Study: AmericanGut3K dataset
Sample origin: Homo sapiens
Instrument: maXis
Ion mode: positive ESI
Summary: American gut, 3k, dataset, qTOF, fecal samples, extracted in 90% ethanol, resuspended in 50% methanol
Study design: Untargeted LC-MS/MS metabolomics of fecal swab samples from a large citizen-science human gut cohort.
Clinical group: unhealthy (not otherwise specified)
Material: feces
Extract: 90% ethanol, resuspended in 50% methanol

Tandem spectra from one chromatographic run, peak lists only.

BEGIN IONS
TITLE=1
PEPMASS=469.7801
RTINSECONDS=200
133.0863 100
89.0604 98
461.2669 70
177.1128 49
188.1038 42
210.1175 34
232.1306 32
461.7686 30
166.0906 29
144.0778 24
END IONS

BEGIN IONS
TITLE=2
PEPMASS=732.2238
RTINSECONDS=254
133.0916 100
89.0637 78
177.1197 73
221.1476 47
199.1340 29
124.0862 28
155.1057 25
265.1754 24
243.1618 23
146.1003 21
END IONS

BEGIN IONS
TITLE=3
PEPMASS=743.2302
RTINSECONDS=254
133.0916 100
89.0637 81
177.1197 66
221.1477 41
124.0862 27
199.1338 25
102.0722 21
87.0479 21
155.1058 20
146.1000 20
END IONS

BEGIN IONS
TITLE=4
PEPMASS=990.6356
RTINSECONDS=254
133.0918 100
89.0638 72
177.1194 52
221.1475 27
87.0480 22
265.1753 19
124.0864 19
243.1620 13
199.1339 12
102.0722 12
END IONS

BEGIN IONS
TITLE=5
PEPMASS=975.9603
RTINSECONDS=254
133.0916 100
89.0637 75
177.1196 54
221.1475 32
265.1757 22
87.0480 21
124.0860 16
243.1611 15
117.0966 14
102.0722 13
END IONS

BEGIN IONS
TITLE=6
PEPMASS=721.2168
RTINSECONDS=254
133.0918 100
89.0638 81
177.1196 70
221.1480 42
124.0862 32
199.1339 27
102.0721 27
155.1060 24
146.1002 22
243.1618 21
END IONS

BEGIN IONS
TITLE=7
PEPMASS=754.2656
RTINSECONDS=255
133.0965 100
89.0670 79
177.1260 73
221.1557 45
199.1408 29
124.0907 27
243.1708 24
155.1115 23
265.1852 22
146.1055 21
END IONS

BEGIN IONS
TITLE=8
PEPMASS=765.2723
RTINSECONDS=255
133.0964 100
89.0670 85
177.1260 66
221.1557 39
124.0908 27
199.1409 24
87.0512 22
243.1709 22
102.0760 22
265.1855 20
END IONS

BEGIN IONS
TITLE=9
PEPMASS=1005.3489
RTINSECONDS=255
133.0965 100
89.0670 74
177.1262 56
221.1553 29
87.0513 24
265.1854 22
124.0910 20
243.1706 15
117.1004 13
1005.3486 12
END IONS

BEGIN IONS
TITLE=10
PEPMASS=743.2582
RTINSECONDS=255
133.0965 100
89.0670 84
177.1263 68
221.1558 39
124.0909 29
199.1413 27
102.0760 26
87.0510 24
155.1117 22
146.1056 22
END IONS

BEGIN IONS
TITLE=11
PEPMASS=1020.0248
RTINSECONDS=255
133.0967 100
89.0671 74
177.1262 50
221.1555 26
87.0513 21
265.1858 19
124.0910 18
1020.0259 14
243.1704 13
146.1058 12
END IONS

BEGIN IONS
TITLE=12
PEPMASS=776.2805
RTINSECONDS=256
133.0966 100
89.0670 79
177.1262 74
221.1559 48
199.1410 29
124.0908 27
265.1854 26
243.1706 25
155.1117 23
87.0512 22
END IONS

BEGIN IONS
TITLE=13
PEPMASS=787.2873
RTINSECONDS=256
133.0966 100
89.0670 83
177.1261 68
221.1560 41
124.0910 28
199.1410 24
265.1855 24
87.0512 23
243.1709 22
102.0761 21
END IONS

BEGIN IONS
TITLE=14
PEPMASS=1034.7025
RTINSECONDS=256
133.0965 100
89.0671 78
177.1261 51
221.1559 24
87.0514 23
124.0908 21
265.1853 17
1034.7034 17
117.1005 12
309.2148 12
END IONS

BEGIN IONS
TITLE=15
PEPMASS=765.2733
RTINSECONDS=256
133.0964 100
89.0670 79
177.1261 68
221.1558 42
124.0906 28
199.1411 26
243.1709 22
155.1116 22
265.1852 22
102.0759 21
END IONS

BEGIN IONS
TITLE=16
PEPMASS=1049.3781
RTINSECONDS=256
133.0966 100
89.0671 76
177.1263 52
87.0514 23
221.1555 21
124.0909 20
1049.3794 19
265.1851 17
146.1061 14
117.1003 11
END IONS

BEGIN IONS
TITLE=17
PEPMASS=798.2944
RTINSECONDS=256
133.0964 100
89.0669 78
177.1261 74
221.1556 47
199.1413 28
265.1852 26
243.1707 26
124.0907 25
87.0512 22
155.1113 21
END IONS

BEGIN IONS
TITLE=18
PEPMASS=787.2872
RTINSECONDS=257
133.0966 100
89.0670 78
177.1261 69
221.1559 45
124.0908 26
199.1412 26
243.1705 23
265.1854 21
87.0513 21
102.0760 20
END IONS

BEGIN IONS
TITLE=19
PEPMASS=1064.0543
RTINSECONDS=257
133.0965 100
89.0670 71
177.1260 48
87.0511 24
1064.0554 20
221.1559 18
124.0907 17
146.1058 13
265.1851 13
131.0807 11
END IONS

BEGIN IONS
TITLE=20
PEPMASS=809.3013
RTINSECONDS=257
133.0966 100
89.0670 84
177.1262 62
221.1559 37
124.0908 26
87.0513 24
265.1854 22
243.1706 22
199.1412 21
102.0760 20
END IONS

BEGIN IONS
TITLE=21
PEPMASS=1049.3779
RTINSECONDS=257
133.0964 100
89.0670 75
177.1258 49
221.1557 23
1049.3796 20
87.0512 20
124.0915 19
146.1055 13
265.1854 13
131.0807 12
END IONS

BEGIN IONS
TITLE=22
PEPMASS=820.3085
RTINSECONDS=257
133.0964 100
89.0669 78
177.1261 71
221.1556 48
265.1853 27
199.1411 27
124.0908 25
243.1704 25
87.0510 22
155.1115 20
END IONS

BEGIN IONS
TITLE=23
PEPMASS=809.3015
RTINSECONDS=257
133.0964 100
89.0669 80
177.1260 68
221.1559 38
124.0906 28
199.1410 24
87.0511 23
265.1849 23
243.1701 22
102.0761 21
END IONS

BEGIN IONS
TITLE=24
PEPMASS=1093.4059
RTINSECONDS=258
133.0965 100
89.0672 65
177.1260 45
1093.4071 27
87.0514 20
124.0908 18
221.1553 16
146.1058 11
265.1849 11
102.0761 10
END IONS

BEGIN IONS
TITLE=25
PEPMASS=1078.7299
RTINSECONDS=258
133.0964 100
89.0669 76
177.1261 47
87.0511 24
1078.7307 22
124.0910 20
221.1552 16
265.1843 11
117.1006 11
146.1054 11
END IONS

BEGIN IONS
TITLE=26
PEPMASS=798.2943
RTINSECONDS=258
133.0964 100
89.0670 87
177.1261 71
221.1559 43
124.0909 28
199.1408 26
87.0512 24
265.1859 24
146.1057 23
243.1707 23
END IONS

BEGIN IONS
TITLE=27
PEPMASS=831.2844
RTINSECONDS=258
133.0915 100
89.0635 75
177.1193 72
221.1474 46
265.1752 28
199.1336 27
243.1615 27
124.0860 25
87.0478 23
146.1000 20
END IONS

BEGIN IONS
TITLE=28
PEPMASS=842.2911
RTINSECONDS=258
133.0914 100
89.0635 78
177.1192 62
221.1470 37
265.1749 25
124.0860 23
87.0478 23
243.1613 22
199.1338 20
102.0722 20
END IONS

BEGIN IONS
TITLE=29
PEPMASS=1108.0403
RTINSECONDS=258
133.0912 100
89.0636 67
177.1191 46
1108.0413 27
87.0479 22
124.0863 18
221.1469 16
146.1000 13
131.0757 10
117.0956 9
END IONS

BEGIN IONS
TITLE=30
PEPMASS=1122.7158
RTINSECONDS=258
133.0915 100
89.0636 74
177.1192 43
87.0480 26
1122.7173 24
124.0860 19
146.0998 13
221.1468 13
131.0759 11
117.0954 10
END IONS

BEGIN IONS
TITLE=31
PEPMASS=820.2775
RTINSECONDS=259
133.0915 100
89.0635 76
177.1194 62
221.1476 36
124.0864 25
87.0480 23
102.0720 21
265.1753 21
243.1616 21
199.1333 20
END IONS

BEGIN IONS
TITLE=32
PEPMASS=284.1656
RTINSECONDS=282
284.1665 100
159.0673 12
158.0602 8
184.0755 8
198.0942 8
183.0645 5
172.0779 5
175.0606 4
196.0795 4
162.0567 3
END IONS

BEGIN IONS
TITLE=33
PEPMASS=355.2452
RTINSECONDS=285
355.2501 100
117.0708 19
261.1786 17
131.0874 17
279.1984 16
161.1394 14
159.0834 13
135.0788 13
317.2241 13
134.1033 11
END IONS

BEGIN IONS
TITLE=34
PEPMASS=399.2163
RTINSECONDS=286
399.2154 100
397.2032 20
327.2417 13
381.2020 12
159.1175 11
163.1179 8
381.3266 7
202.1334 7
299.2020 7
205.1176 6
END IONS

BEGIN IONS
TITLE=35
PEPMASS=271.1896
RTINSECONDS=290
159.0686 100
271.1888 75
160.0730 15
172.0767 15
184.0769 10
198.0909 10
158.0594 7
130.0656 7
200.1063 4
173.0853 4
END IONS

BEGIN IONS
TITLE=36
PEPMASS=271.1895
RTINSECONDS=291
159.0689 100
271.1900 72
172.0763 18
160.0736 17
158.0630 7
130.0647 7
184.0772 6
186.0889 6
199.0975 3
198.0883 3
END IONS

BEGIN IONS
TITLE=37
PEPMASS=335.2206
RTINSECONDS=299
335.2205 100
301.2141 7
242.2479 7
299.1978 7
97.0661 5
223.1312 4
129.0696 4
137.0921 4
157.0915 4
273.2197 4
END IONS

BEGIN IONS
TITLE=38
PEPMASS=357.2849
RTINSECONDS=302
121.1013 100
221.1539 93
235.1676 83
247.1756 83
147.1183 80
133.1030 79
355.2627 78
211.1504 70
135.1187 63
163.1472 63
END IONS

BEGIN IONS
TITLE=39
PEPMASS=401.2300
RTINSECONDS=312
401.2328 100
399.2090 36
281.0003 10
147.1119 10
385.2603 10
365.2601 9
145.0564 8
399.2736 8
275.1639 7
165.0922 7
END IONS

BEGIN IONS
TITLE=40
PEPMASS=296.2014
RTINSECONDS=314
296.2017 100
159.0690 20
294.1855 13
172.0777 13
184.0771 12
185.0826 10
173.0818 4
186.0879 3
160.0729 3
210.0902 2
END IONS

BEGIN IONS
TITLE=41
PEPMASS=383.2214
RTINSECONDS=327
383.2203 100
381.2026 13
347.2630 13
109.1012 7
219.2104 7
171.1185 7
199.0748 6
381.2584 6
107.0495 6
211.1524 6
END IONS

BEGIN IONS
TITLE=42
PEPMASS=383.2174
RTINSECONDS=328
383.2189 100
381.2665 11
121.1032 9
381.2032 9
349.2190 8
151.1177 8
345.2420 8
293.2107 8
115.0823 7
95.0902 6
END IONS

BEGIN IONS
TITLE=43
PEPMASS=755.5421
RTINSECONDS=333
389.2679 100
390.2705 25
133.0865 13
89.0601 9
391.2782 7
177.1143 7
387.2529 6
385.2366 4
753.3661 4
753.4639 4
END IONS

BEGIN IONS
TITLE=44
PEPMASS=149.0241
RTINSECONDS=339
149.0230 100
121.0287 14
END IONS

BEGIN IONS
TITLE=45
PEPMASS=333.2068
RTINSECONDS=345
333.2046 100
95.0872 15
313.1868 13
331.1902 12
91.0511 12
331.2212 12
225.1858 11
315.2283 11
133.0868 9
184.1997 9
END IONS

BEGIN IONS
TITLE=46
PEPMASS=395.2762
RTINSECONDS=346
395.2809 100
393.2224 21
119.0870 18
121.1017 18
81.0713 15
303.2274 13
239.1636 11
233.1521 10
289.2164 10
121.0669 9
END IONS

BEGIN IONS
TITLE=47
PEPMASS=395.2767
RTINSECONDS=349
395.2772 100
121.1030 11
393.2211 10
303.2312 9
253.1300 8
149.1351 7
191.1062 7
107.0867 6
223.1328 6
103.0399 5
END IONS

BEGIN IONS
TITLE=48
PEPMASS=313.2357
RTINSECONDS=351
313.2357 100
145.1024 3
119.0874 3
117.0690 3
293.2194 3
311.2089 3
159.1186 3
253.1327 3
285.2230 2
183.9063 2
END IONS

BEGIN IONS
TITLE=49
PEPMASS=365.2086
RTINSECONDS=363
365.2090 100
363.2505 26
347.2567 18
349.2158 7
345.2365 6
329.2451 6
119.0824 5
327.1801 5
147.0773 4
179.1090 4
END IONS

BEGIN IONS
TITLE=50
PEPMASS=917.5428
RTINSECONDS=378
917.5444 100
913.5911 11
859.5392 4
133.0864 4
914.6103 4
103.0415 3
860.5416 2
915.6360 2
89.0595 2
831.4302 2
END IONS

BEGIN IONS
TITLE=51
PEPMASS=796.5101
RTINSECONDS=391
796.5112 100
737.5007 26
738.5067 9
739.5097 3
133.0864 3
792.5593 2
793.5444 2
455.3304 2
794.5570 2
737.4397 1
END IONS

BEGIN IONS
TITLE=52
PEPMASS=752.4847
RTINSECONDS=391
752.4852 100
693.4767 27
694.4799 14
455.3373 3
695.4827 2
750.5212 1
END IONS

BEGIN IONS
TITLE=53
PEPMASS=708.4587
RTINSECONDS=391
708.4593 100
649.4482 34
650.4550 11
133.0856 3
651.4550 2
706.4952 2
705.5096 2
END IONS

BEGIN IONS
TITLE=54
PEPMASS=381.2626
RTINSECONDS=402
381.2617 100
149.1339 8
125.0969 7
379.2422 7
263.2432 7
211.1273 6
107.0885 6
155.1456 6
159.1168 6
183.1106 6
END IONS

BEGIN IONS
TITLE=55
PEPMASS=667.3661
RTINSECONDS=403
667.3679 100
665.3871 29
607.3395 27
89.0605 20
133.0843 13
608.3493 12
547.3284 12
177.1160 11
487.3014 10
221.1430 6
END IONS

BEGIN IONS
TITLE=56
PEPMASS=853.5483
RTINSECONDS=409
853.5491 100
795.5463 10
851.4403 6
849.6002 5
796.5478 3
850.5984 3
89.0607 2
851.5870 1
133.0867 1
551.3376 1
END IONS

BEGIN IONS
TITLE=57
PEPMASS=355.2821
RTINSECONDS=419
355.2839 100
131.0839 7
135.1140 7
145.1002 7
121.1024 6
159.1186 5
331.3035 5
353.3884 4
169.1008 4
172.1266 4
END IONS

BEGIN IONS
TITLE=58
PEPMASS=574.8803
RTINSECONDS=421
574.8846 100
133.0873 41
177.1110 39
572.4072 35
166.0945 31
89.0594 28
572.3724 25
177.1648 22
352.7492 19
131.0688 18
END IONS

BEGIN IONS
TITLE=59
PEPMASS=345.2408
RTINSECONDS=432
345.2389 100
122.0721 12
199.0148 12
115.0564 10
278.1770 9
225.1854 9
81.0379 9
109.0699 8
292.2350 8
149.1304 8
END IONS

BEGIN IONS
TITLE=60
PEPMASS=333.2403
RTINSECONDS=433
333.2388 100
287.2402 22
149.1402 20
251.2048 17
183.2171 15
308.9048 15
214.8779 13
228.2128 12
239.2453 12
109.1069 11
END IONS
